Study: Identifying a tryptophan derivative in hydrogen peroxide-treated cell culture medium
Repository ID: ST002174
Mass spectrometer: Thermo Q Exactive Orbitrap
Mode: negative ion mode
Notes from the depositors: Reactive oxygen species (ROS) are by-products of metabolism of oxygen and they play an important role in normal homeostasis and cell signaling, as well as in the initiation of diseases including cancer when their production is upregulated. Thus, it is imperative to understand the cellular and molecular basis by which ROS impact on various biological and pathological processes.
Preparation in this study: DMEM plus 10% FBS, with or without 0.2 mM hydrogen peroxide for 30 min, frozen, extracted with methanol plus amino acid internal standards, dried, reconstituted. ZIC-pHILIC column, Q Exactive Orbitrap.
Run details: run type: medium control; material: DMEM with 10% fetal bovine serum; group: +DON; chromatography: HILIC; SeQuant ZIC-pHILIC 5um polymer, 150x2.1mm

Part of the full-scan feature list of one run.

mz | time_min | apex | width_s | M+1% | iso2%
106.0399 | 24.74 | 4.1e5 | 8 | - | -
508.8370 | 24.74 | 3.3e5 | 26 | - | -
188.9851 | 24.74 | 3.2e5 | 28 | - | -
535.8604 | 24.74 | 3.2e5 | 24 | - | -
294.9966 | 24.74 | 3.1e5 | 21 | - | -
344.8774 | 24.74 | 2.5e5 | 35 | - | -
707.7713 | 24.74 | 2.4e5 | 17 | - | -
156.9541 | 24.74 | 2.2e5 | 21 | - | -
364.8736 | 24.74 | 2.2e5 | 31 | - | -
166.9960 | 24.74 | 1.9e5 | 27 | - | -
228.8692 | 24.78 | 4.9e5 | 14 | - | -
379.3880 | 24.78 | 2.4e5 | 25 | - | -
100.0007 | 24.83 | 6.8e5 | 5 | - | -
190.9429 | 24.83 | 3.9e5 | 32 | - | -
100.9663 | 24.85 | 3.8e5 | 13 | - | -
122.9419 | 24.85 | 2.0e5 | 20 | - | -
102.9887 | 24.91 | 1.9e5 | 14 | - | -
106.0399 | 24.95 | 8.4e5 | 5 | - | -
107.0352 | 24.95 | 2.1e5 | 9 | - | -
200.9567 | 24.97 | 2.2e5 | 25 | - | -
105.9348 | 25.05 | 1.9e5 | 158 | - | -
156.9422 | 25.12 | 3.7e5 | 35 | - | -
146.9650 | 25.41 | 2.6e5 | 22 | - | -
172.9572 | 25.44 | 3.7e5 | 31 | - | -
204.9127 | 25.51 | 2.6e5 | 20 | - | -
182.9306 | 25.72 | 4.9e5 | 31 | - | -
138.9405 | 25.75 | 3.9e5 | 32 | - | -
172.9162 | 25.77 | 2.5e5 | 33 | - | -
139.9745 | 25.79 | 1.4e6 | 25 | - | -
72.9686 | 25.82 | 8.3e5 | 26 | - | -
154.9145 | 25.82 | 4.5e5 | 21 | 1 | 14
116.9584 | 25.84 | 7.4e6 | 26 | 1 | 7
160.9484 | 25.84 | 3.5e6 | 26 | 2 | 7
95.9845 | 25.84 | 1.4e6 | 26 | - | -
198.9046 | 25.84 | 1.1e6 | 19 | 2 | 13
236.8608 | 25.84 | 9.6e5 | 19 | 2 | 20
220.8867 | 25.84 | 6.4e5 | 31 | 2 | 13
106.0400 | 27.80 | 4.1e5 | 55 | - | -
